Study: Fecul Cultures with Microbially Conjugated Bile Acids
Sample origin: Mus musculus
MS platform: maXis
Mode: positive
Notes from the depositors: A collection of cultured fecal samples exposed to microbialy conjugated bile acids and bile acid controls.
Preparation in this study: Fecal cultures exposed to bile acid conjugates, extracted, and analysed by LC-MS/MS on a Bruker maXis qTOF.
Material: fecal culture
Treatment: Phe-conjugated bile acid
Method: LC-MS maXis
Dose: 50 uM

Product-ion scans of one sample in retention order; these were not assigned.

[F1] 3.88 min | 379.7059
MAIN PEAKS (15-100%) | 217.1272, 245.1242, 268.1635, 199.1034, 227.0954, 344.1798, 171.1096, 197.1218, 229.1143, 143.1156
OTHER PEAKS (0-15%) | 120.0767, 115.0860, 326.1740, 183.1102, 273.1595, 316.1555, 228.0965, 218.1318, 102.0576, 169.0925, 170.0555, 130.0417

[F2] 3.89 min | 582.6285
MAIN PEAKS (15-100%) | 263.1362, 264.1391, 166.0864
OTHER PEAKS (0-15%) | 110.0702, 295.1411, 217.1361, 129.1013, 136.0744, 120.0797, 266.1570, 226.1529, 197.1273, 244.1250, 169.1344, 374.1662, 296.1452, 209.0862, 394.2041, 181.0930, 526.2397, 326.1654, 227.1004

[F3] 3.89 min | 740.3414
MAIN PEAKS (15-100%) | 415.2353, 205.0954, 416.2323, 211.1425, 188.0708
OTHER PEAKS (0-15%) | 256.0938, 206.1009, 475.1740, 159.0904, 212.1470, 230.1126, 217.1183, 638.7889, 581.7501, 546.2789, 263.1386, 318.1696, 229.1573, 672.3727, 183.1408, 638.3048

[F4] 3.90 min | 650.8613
MAIN PEAKS (15-100%) | 231.0963, 230.1104, 229.1523
OTHER PEAKS (0-15%) | 232.0980, 327.1327, 299.1356, 391.2361, 263.1377, 330.1580, 213.0877

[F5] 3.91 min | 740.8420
MAIN PEAKS (15-100%) | 415.2300, 205.0940, 416.2257, 211.1396, 188.0702, 159.0883, 206.1005
OTHER PEAKS (0-15%) | 183.1472, 256.0883, 189.0759, 546.2811, 475.1836, 389.1256, 212.1391, 190.0729, 215.1405, 227.1036, 417.2371, 426.2253, 607.2412, 390.1190, 638.8287

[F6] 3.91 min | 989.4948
MAIN PEAKS (15-100%) | 440.2478, 441.2470, 229.1523, 989.4965
OTHER PEAKS (0-15%) | 212.1027, 550.2450, 761.3495, 437.1613

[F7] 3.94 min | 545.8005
MAIN PEAKS (15-100%) | 217.1300, 245.1221, 143.1139, 171.1116, 351.1966, 246.1283
OTHER PEAKS (0-15%) | 218.1317, 227.1017, 326.1606, 460.7507, 120.0785, 450.2582, 204.1304, 199.1068, 473.2231, 219.1315, 141.1026, 172.1120, 268.1563, 169.0977, 144.1149, 412.7198

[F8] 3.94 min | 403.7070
MAIN PEAKS (15-100%) | 245.1128, 120.0785, 217.1328, 247.1438, 219.1475, 318.1794
OTHER PEAKS (0-15%) | 248.1404, 141.1038, 246.1107, 392.1959, 288.1708, 317.1643, 218.1351, 169.0996, 246.1349, 316.1661, 149.0584, 249.1046, 365.2035, 169.1353, 179.1050, 267.1486

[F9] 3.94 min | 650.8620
MAIN PEAKS (15-100%) | 229.1519, 231.0959, 230.1121, 327.1377
OTHER PEAKS (0-15%) | 328.2260, 217.1303, 323.1671, 326.1702, 263.1593, 136.0768, 426.2032, 340.1883, 175.0985, 191.0832, 213.0948, 84.0512, 330.1822, 292.1748, 120.0743, 169.1041, 263.1288, 270.0938

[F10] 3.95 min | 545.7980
MAIN PEAKS (15-100%) | 217.1320, 245.1273, 171.1096, 351.2039, 460.7542, 143.1155
OTHER PEAKS (0-15%) | 246.1290, 218.1364, 326.1690, 204.1347, 450.2690, 227.1008, 461.2593, 473.2383, 338.6874, 445.2408, 292.1673, 268.1698, 120.0786, 461.7607, 502.2752, 215.1373

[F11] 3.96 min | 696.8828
MAIN PEAKS (15-100%) | 695.3366, 258.1099, 567.2996, 197.1276, 437.2003, 473.2426, 409.2061, 116.0682, 696.8792, 230.1139, 263.1405
OTHER PEAKS (0-15%) | 454.2216, 169.1345, 550.2729, 374.1716, 259.1145, 445.2363, 240.0941, 620.2987, 338.1362, 155.0789, 688.3647

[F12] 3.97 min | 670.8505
MAIN PEAKS (15-100%) | 358.1936, 300.1899, 201.1212, 359.1976, 227.1010
OTHER PEAKS (0-15%) | 173.1267, 634.3346, 301.1879, 136.0708, 261.1395, 199.1066, 245.1240, 463.2443, 263.1357, 283.1470, 243.1333, 668.3237, 202.1246, 635.3289, 311.1316
